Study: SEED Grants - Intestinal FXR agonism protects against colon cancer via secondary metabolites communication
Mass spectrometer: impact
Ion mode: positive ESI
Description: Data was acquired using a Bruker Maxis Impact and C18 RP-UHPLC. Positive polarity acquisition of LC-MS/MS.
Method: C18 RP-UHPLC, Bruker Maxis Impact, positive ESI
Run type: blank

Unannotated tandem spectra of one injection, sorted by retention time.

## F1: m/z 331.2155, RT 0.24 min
mz           Rel. Int. %
149.0553     6
163.1525     5
197.0113     6
227.9509     5
261.1417     7
279.2129     6
284.0479     8
284.9493     5
291.1810     6
295.1977     10
296.1988     11
297.2077     7
303.1789     8
305.2241     6
313.2083     42
329.2257     11
331.2109     100

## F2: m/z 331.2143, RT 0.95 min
mz           Rel. Int. %
105.0337     32
120.0886     4
136.0075     4
149.0598     100
150.0596     12
200.1517     4
229.0165     5
253.0356     5
257.0629     5
278.9426     4
295.1854     8
313.2027     14
319.8868     5
329.1937     12
329.2301     6
331.2151     45

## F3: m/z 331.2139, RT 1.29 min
mz           Rel. Int. %
105.0335     20
106.0366     7
136.9994     6
141.0149     6
149.0584     100
158.9136     5
167.0852     6
197.1299     7
227.1449     6
232.9246     5
289.0535     5
296.8989     6
313.2168     7
314.2035     7
329.2036     6
331.2131     48

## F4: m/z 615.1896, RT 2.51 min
mz           Rel. Int. %
226.0257     4
301.0708     19
337.1025     100
338.1083     26

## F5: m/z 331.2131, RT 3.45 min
mz           Rel. Int. %
105.0357     27
115.0006     5
134.9518     7
135.1200     7
149.0595     79
149.1253     6
150.0634     12
160.9896     6
255.1037     6
270.2230     7
295.1937     30
296.7826     6
300.1446     5
313.2021     18
329.1915     12
329.2263     6
331.2133     100

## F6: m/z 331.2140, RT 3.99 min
mz           Rel. Int. %
105.0352     34
149.0587     80
150.0722     9
159.0338     6
171.0771     6
185.0950     7
188.1203     6
215.0195     6
236.8978     5
259.1264     6
283.0956     6
291.3101     8
295.1895     12
313.2016     27
331.2139     100

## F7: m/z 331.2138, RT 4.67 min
mz           Rel. Int. %
105.0341     23
129.0496     7
149.0608     78
150.0627     11
178.0531     7
179.0819     6
187.1105     7
215.0544     6
217.0756     7
258.8659     6
295.2006     18
313.2042     15
314.1873     5
329.1904     18
331.2142     100

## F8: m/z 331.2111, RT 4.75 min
mz           Rel. Int. %
102.0683     9
105.0334     24
149.0600     73
150.0588     7
157.0851     6
171.0204     7
189.1246     6
207.9477     7
269.1404     9
275.9315     7
277.1736     7
295.2034     23
297.2142     8
302.1032     6
313.2057     18
314.2068     13
329.1908     37
331.2119     100

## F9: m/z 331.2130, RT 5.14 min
mz           Rel. Int. %
105.0335     17
143.0835     6
149.0600     62
149.0872     13
150.0597     10
171.0820     9
203.9579     5
208.0114     7
231.0542     6
231.1303     6
270.1448     6
295.1944     38
296.1950     6
313.2030     23
329.1919     11
329.2325     7
329.3055     6
331.2140     100

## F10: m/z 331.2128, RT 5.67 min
mz           Rel. Int. %
132.0922     7
149.0577     27
150.0624     6
160.0489     6
187.0589     6
196.8243     6
220.8586     8
223.1071     6
255.1066     7
269.2493     7
295.1970     11
296.1945     7
312.9008     8
313.2058     32
314.2090     10
326.9533     6
329.1856     9
331.2109     100

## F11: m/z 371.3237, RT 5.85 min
mz           Rel. Int. %
163.0192     4
259.2101     5
268.2614     100
269.2638     19
270.2702     7
313.2036     5
331.2146     10
369.2920     8

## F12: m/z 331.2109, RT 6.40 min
mz           Rel. Int. %
99.9959      8
105.0313     6
149.0586     42
150.0696     10
190.9031     7
197.8969     6
203.9426     5
247.9086     7
268.3005     6
269.0104     5
295.1885     14
312.2542     5
312.3222     17
313.2062     32
314.2077     7
329.1863     19
329.2189     5
331.2105     100

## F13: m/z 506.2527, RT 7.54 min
mz           Rel. Int. %
105.0704     100
106.0726     10
119.0481     15
121.0660     11
129.0534     6
143.0854     4
249.1100     35
250.1147     7

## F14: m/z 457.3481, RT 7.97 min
mz           Rel. Int. %
98.0868      10
125.1336     9
148.9632     6
173.0221     7
175.1490     6
178.1324     6
198.0160     6
245.8947     6
246.0422     7
247.8405     6
266.8210     6
277.0893     6
297.8002     6
331.8728     6
365.1944     7
383.8194     6
420.8106     6
457.3453     100

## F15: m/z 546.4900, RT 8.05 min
mz           Rel. Int. %
123.1098     7
125.1021     6
175.0463     6
175.9046     9
187.9725     7
191.1758     10
229.0619     6
232.2152     6
237.1839     8
254.0994     6
266.1181     7
291.2346     7
323.7557     8
339.2640     6
503.3148     7
528.4797     36
529.4683     6
546.4836     100

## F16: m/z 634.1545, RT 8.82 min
mz           Rel. Int. %
223.0673     8
224.0640     5
229.1580     6
284.0522     6
287.0134     7
287.9247     6
299.0566     7
301.0618     6
353.9283     5
356.0697     10
357.0683     29
358.0714     12
373.0991     6
375.0842     6
415.8102     5
424.7429     5
613.7263     7
634.1487     100

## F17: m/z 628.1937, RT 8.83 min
mz           Rel. Int. %
167.0524     12
223.0621     36
225.0433     31
267.0009     13
268.9747     14
281.0522     17
285.0059     37
299.0620     87
300.0628     21
303.0245     13
355.0677     100
356.0690     45
357.0629     17
359.0279     25
360.0237     14
371.1003     9
373.0766     11
429.0852     11

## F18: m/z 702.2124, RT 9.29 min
mz           Rel. Int. %
167.0536     11
223.0623     42
225.0410     27
281.0474     15
285.0087     22
286.0097     10
299.0628     51
300.0613     11
303.0172     12
341.0158     18
355.0692     100
356.0672     30
357.0659     14
359.0294     48
360.0291     13
371.1003     20
373.0833     13
429.0866     21

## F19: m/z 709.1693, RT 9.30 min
mz           Rel. Int. %
223.0672     7
707.1692     100
709.1637     57

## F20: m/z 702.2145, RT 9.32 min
mz           Rel. Int. %
167.0558     19
223.0601     44
225.0406     38
281.0544     15
285.0064     37
299.0612     68
300.0591     16
303.0164     18
341.0116     12
355.0692     100
356.0662     49
357.0652     24
359.0265     51
360.0233     15
371.0986     21
372.1023     17
373.0770     16
429.0890     21

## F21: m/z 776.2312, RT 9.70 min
mz           Rel. Int. %
167.0539     15
223.0613     36
225.0416     11
281.0502     13
285.0103     21
299.0610     51
300.0605     18
341.0186     9
355.0692     100
356.0706     33
357.0660     17
359.0280     37
371.1005     27
372.0994     12
373.0826     12
429.0875     20
430.0889     13
445.1193     10

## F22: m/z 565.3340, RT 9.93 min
mz           Rel. Int. %
140.0631     5
174.9942     5
265.1454     5
267.2701     6
282.2788     52
283.3186     5
287.0228     5
299.3092     11
309.3237     13
310.3057     31
311.3126     9
327.3309     11
481.2270     5
493.4745     6
503.3293     5
563.3828     10
565.3356     100

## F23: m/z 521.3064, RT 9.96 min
mz           Rel. Int. %
190.9026     10
244.9815     5
279.1668     7
366.2892     5
442.7925     5
463.2923     5
464.3122     6
518.3749     8
521.3080     100

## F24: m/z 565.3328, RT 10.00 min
mz           Rel. Int. %
80.9482      6
205.0780     7
282.2744     30
283.2879     13
284.2898     6
299.3010     7
309.3243     5
310.3139     38
311.3105     7
312.3217     8
327.2639     7
327.3309     22
361.1218     5
381.1860     6
385.1951     5
463.4104     6
563.3737     14
565.3327     100

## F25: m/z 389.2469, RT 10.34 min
mz           Rel. Int. %
109.0770     5
147.1018     6
149.0695     5
153.0099     5
158.9565     6
173.0837     5
206.8000     5
273.0738     6
284.2581     6
355.2692     6
372.2976     5
387.2363     29
387.2668     18
389.2498     100

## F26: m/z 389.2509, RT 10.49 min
mz           Rel. Int. %
111.0895     6
149.0201     6
214.9787     6
217.1009     7
225.0444     9
245.0571     7
250.1651     7
263.1279     6
287.1353     5
341.1974     7
387.1836     5
387.2340     59
387.2648     29
389.2494     100

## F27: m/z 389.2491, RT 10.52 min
mz           Rel. Int. %
101.0678     6
149.0265     9
166.9975     5
223.1629     6
226.0684     8
231.0766     5
233.0767     5
279.0593     6
298.2082     6
315.1742     6
345.1858     6
358.2531     6
387.2378     59
387.2723     31
389.2538     100

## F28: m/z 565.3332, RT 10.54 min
mz           Rel. Int. %
125.0938     5
158.0158     6
170.9647     5
259.1242     7
282.2803     32
283.2787     7
309.3241     7
310.3110     19
311.3141     20
322.3110     8
327.3412     8
426.3060     5
440.8393     6
497.2057     6
563.3776     13
565.3327     100

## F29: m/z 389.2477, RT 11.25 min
mz           Rel. Int. %
116.0535     10
187.1442     6
225.0950     7
297.3255     5
331.0428     5
387.2359     23
387.2717     32
389.2508     100

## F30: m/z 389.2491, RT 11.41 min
mz           Rel. Int. %
161.1312     6
204.0618     7
283.1512     6
387.2332     41
387.2722     18
389.2507     100
